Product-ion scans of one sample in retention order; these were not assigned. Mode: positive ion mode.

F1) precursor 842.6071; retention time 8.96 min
Top, >60%: 842.604. High, 25-60%: 337.108 175.134 117.088. Mid, 5-25%: 840.906 840.626 795.564 371.229 365.138 186.124.

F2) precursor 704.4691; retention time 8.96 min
Top, >60%: 704.471 365.137. Mid, 5-25%: 702.484 701.993 366.141 338.105 235.160 215.166 184.069 117.092.

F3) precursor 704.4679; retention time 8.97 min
Top, >60%: 704.469 365.136. Mid, 5-25%: 702.493 701.991 681.458 366.139 215.162 157.122 101.095 99.076.

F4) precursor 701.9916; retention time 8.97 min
Top, >60%: 701.988 699.464. High, 25-60%: 699.977 698.958 698.464 365.140 337.102 293.205 99.080. Mid, 5-25%: 233.176.

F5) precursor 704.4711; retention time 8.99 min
Top, >60%: 704.468. High, 25-60%: 702.497 365.133. Mid, 5-25%: 702.000 681.473 366.135 337.103 235.160 157.121 99.078.

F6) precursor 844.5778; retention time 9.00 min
Top, >60%: 844.581. Mid, 5-25%: 842.601 842.102 117.089. Low, <5%: 841.909 841.591 833.592 273.187 175.129 81.032.

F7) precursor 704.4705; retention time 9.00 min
Top, >60%: 704.469 365.136. High, 25-60%: 701.991. Mid, 5-25%: 702.503 701.488 366.135 337.103 264.172 225.043 157.123.

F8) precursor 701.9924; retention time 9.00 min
Top, >60%: 701.998 699.470 698.452 365.136. High, 25-60%: 699.994 698.948 186.125 157.122. Mid, 5-25%: 700.475 206.138.

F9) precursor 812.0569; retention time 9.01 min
Top, >60%: 812.058. High, 25-60%: 809.574 337.106 87.043. Mid, 5-25%: 810.095 792.038 791.528 203.129 145.085 81.030.

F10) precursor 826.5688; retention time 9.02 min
Top, >60%: 233.170 117.089. High, 25-60%: 824.552 823.900 822.896 822.662 822.531 822.224 175.133 87.043.

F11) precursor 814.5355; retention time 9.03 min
Top, >60%: 814.534. High, 25-60%: 812.056. Mid, 5-25%: 812.563 87.042. Low, <5%: 810.580 792.042 791.535 337.105 258.165 117.090.

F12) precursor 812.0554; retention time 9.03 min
Top, >60%: 812.062 87.043. High, 25-60%: 791.539. Mid, 5-25%: 810.085 809.579 792.037 587.546 538.494 337.093 117.093.

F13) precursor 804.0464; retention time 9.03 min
Top, >60%: 87.042. High, 25-60%: 117.091. Mid, 5-25%: 801.572 365.136 316.201 258.154 233.178 203.127 200.126 175.131.

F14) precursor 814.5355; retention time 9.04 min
Top, >60%: 814.536. High, 25-60%: 812.563 812.056. Mid, 5-25%: 792.030 791.530 87.042. Low, <5%: 792.533 233.175 203.126 117.087.

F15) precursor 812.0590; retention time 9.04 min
Top, >60%: 812.056. High, 25-60%: 810.072 792.039 87.042. Mid, 5-25%: 809.585 792.545 791.541 175.130 117.089 115.076.

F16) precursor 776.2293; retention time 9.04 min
Top, >60%: 445.118 372.102 371.106 355.067 299.059. High, 25-60%: 373.096 285.006 225.043 223.065 87.043.

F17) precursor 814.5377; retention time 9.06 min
Top, >60%: 814.538. High, 25-60%: 812.562 812.060. Mid, 5-25%: 791.538 87.042. Low, <5%: 792.035 587.555 337.103 203.131 145.085.

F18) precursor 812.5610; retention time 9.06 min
Top, >60%: 812.563 87.043. High, 25-60%: 791.535. Mid, 5-25%: 810.574 810.070 809.582 792.537 792.028 337.101 115.072.

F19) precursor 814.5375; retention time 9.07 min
Top, >60%: 814.535. High, 25-60%: 812.565 812.060. Mid, 5-25%: 87.043. Low, <5%: 792.036 791.539 337.106 203.126 175.137 117.091.

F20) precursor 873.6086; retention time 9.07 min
Top, >60%: 873.607. High, 25-60%: 871.628 871.124. Mid, 5-25%: 871.197 175.130 117.088 81.030. Low, <5%: 854.587 337.109 233.171.

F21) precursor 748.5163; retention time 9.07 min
Top, >60%: 748.518. Mid, 5-25%: 746.550 746.047 745.507 291.214 287.190 175.129 117.089 99.076 87.044.

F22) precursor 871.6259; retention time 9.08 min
Top, >60%: 871.623 117.091. High, 25-60%: 870.099 302.208 233.173 186.124 175.131 99.075. Mid, 5-25%: 868.591 87.043.

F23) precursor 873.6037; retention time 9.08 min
Top, >60%: 873.603. Mid, 5-25%: 871.633 871.128 175.132. Low, <5%: 870.618 737.498 559.525 365.130 247.840 233.172.

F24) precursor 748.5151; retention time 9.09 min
Top, >60%: 748.511. Mid, 5-25%: 746.545 746.044 745.517 745.174 744.842 264.181 186.125 175.133 117.088.

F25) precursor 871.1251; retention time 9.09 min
Top, >60%: 871.136. High, 25-60%: 313.197 291.222 186.121 175.130 87.044. Mid, 5-25%: 868.633 337.106 233.172 117.085.

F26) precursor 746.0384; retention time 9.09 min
Top, >60%: 746.040 743.541 743.470 337.103 233.173 186.120 117.090 87.041. High, 25-60%: 175.132 157.122.

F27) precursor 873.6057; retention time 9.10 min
Top, >60%: 873.607. High, 25-60%: 871.630. Mid, 5-25%: 871.127 870.126. Low, <5%: 871.518 869.661 863.122 215.143 175.132 99.081.

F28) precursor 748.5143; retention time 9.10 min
Top, >60%: 748.511. Mid, 5-25%: 746.536 746.038 745.178 744.838 215.149 206.138 157.122 117.089 99.080.

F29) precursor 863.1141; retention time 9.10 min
Top, >60%: 117.090. High, 25-60%: 302.203 244.166 233.174 175.131. Mid, 5-25%: 860.267 603.402 291.217 215.147 186.123.

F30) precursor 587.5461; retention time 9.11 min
Top, >60%: 587.548. Low, <5%: 585.442 585.399 273.189 244.165 233.177 180.108 175.130 157.101 117.089.

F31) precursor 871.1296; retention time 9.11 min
Top, >60%: 871.128. High, 25-60%: 117.090 87.043. Mid, 5-25%: 869.143 337.101 331.225 313.197 291.217 215.146 175.134.

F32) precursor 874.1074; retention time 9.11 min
Top, >60%: 874.105. Mid, 5-25%: 872.595 872.129 871.630 871.126. Low, <5%: 870.612 870.143 215.144 175.131 117.089.

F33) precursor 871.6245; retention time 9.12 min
Top, >60%: 871.627. High, 25-60%: 869.150 868.644 157.104 117.089. Mid, 5-25%: 870.108 587.548 337.100 233.177 175.133.

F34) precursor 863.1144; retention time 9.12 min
Top, >60%: 117.089. High, 25-60%: 291.216 244.168 175.133. Mid, 5-25%: 337.104 273.191 233.172 215.145 186.124 87.043.

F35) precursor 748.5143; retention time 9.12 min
Top, >60%: 748.516. Mid, 5-25%: 747.006 746.548 746.041 745.517 206.140 157.127 117.090 87.043. Low, <5%: 175.130.

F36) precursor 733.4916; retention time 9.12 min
Top, >60%: 733.493. High, 25-60%: 731.014. Mid, 5-25%: 731.514 730.498 235.160 206.139 157.119 117.090 101.094 99.079.

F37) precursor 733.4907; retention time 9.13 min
Top, >60%: 733.490. High, 25-60%: 731.011. Mid, 5-25%: 731.516 338.105 264.182 233.176 215.163 206.139 175.132 157.123.

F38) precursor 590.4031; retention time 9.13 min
Top, >60%: 587.549. High, 25-60%: 590.401 588.552. Low, <5%: 587.479 310.314.

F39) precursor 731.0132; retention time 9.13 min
Top, >60%: 731.016. High, 25-60%: 729.507 729.004 728.517 728.484 727.989 727.481 338.102 175.129 157.125.

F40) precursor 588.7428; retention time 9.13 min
Top, >60%: 337.099 302.714 291.216 117.090. High, 25-60%: 544.273 365.137 310.311 309.872 186.124 157.107.

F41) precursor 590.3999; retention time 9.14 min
Top, >60%: 587.549. High, 25-60%: 590.401 588.552. Low, <5%: 327.332 310.312 244.169 215.141 81.030.

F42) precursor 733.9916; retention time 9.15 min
Top, >60%: 733.991. High, 25-60%: 731.010 87.042. Mid, 5-25%: 732.015 731.504 710.482 689.444 206.141 157.120 117.087.

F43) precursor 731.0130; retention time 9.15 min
Top, >60%: 731.021 728.504 727.474. High, 25-60%: 728.992 727.981 686.436 337.101 157.125 117.091 99.076.

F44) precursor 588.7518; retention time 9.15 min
Top, >60%: 117.089. High, 25-60%: 233.172 215.142. Mid, 5-25%: 586.929 586.086 583.407 310.303 244.162 186.120 99.076.

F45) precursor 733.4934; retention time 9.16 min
Top, >60%: 733.492. High, 25-60%: 731.512 731.017. Mid, 5-25%: 337.100 235.169 233.177 157.119 100.081 87.044 81.033.

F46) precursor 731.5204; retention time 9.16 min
Top, >60%: 731.521 728.498. High, 25-60%: 728.997 727.972 421.250 206.137 175.132 157.121 87.041. Mid, 5-25%: 297.229.

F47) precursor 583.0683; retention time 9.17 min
Top, >60%: 186.123 117.089. High, 25-60%: 580.550 518.060 345.346 337.096 282.277 280.269 233.172 81.030.

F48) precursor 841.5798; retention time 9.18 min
Top, >60%: 841.581. High, 25-60%: 820.564 337.103 87.042. Mid, 5-25%: 839.587 839.223 839.102 838.716 838.620 837.578.

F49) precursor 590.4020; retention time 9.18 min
Top, >60%: 587.548. High, 25-60%: 590.403 588.552. Mid, 5-25%: 310.309. Low, <5%: 588.887 273.198 175.133 157.099 117.090 81.027.

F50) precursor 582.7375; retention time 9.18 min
Top, >60%: 579.554 310.312 305.875 297.261 157.104 117.090. High, 25-60%: 337.105 282.270 267.166 215.137.

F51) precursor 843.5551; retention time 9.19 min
Top, >60%: 843.556. High, 25-60%: 841.575 841.077. Mid, 5-25%: 840.894 820.548 87.043. Low, <5%: 841.906 840.606 839.580 117.088.

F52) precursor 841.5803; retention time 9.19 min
Top, >60%: 841.576. High, 25-60%: 821.052 87.042. Mid, 5-25%: 839.098 838.597 822.054 820.546 791.528 337.108 203.129.

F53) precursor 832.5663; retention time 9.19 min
Top, >60%: 87.043. High, 25-60%: 258.164 229.144 203.129. Mid, 5-25%: 337.105 313.728 261.171 233.174 200.124 175.135.

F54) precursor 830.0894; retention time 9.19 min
Top, >60%: 87.043. Mid, 5-25%: 261.166 258.158 229.143 203.128 200.121 197.116 175.133 117.091 81.029.

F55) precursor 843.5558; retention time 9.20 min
Top, >60%: 843.556. High, 25-60%: 841.578 841.080. Mid, 5-25%: 841.231 840.898 821.055 820.551 87.042. Low, <5%: 841.909 337.109.

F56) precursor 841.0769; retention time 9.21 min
Top, >60%: 841.077 820.557 87.043. High, 25-60%: 821.548 821.049. Mid, 5-25%: 838.587 791.527 338.106 337.102 99.080.

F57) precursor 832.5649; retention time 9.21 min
Top, >60%: 87.043. Mid, 5-25%: 261.168 258.158 233.168 229.140 203.125 200.121 175.132 117.088 81.029.

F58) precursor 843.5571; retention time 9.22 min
Top, >60%: 843.557. High, 25-60%: 841.577 841.077. Mid, 5-25%: 820.552 87.043. Low, <5%: 841.236 840.900 821.058 337.104 203.126.

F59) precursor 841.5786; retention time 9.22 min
Top, >60%: 841.580 87.043. High, 25-60%: 838.602 821.056 820.553 337.097. Mid, 5-25%: 839.926 822.054 229.141 81.029.

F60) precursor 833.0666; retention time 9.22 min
Top, >60%: 87.043. Mid, 5-25%: 337.106 287.189 258.161 229.146 203.124 200.123 175.137 117.090 88.047.

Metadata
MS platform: maXis
Study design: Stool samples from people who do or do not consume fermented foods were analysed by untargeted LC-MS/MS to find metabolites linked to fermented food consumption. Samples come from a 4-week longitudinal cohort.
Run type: blank
Dataset: Danone fermentation study
Tags: fecal, fermentation, fermented foods
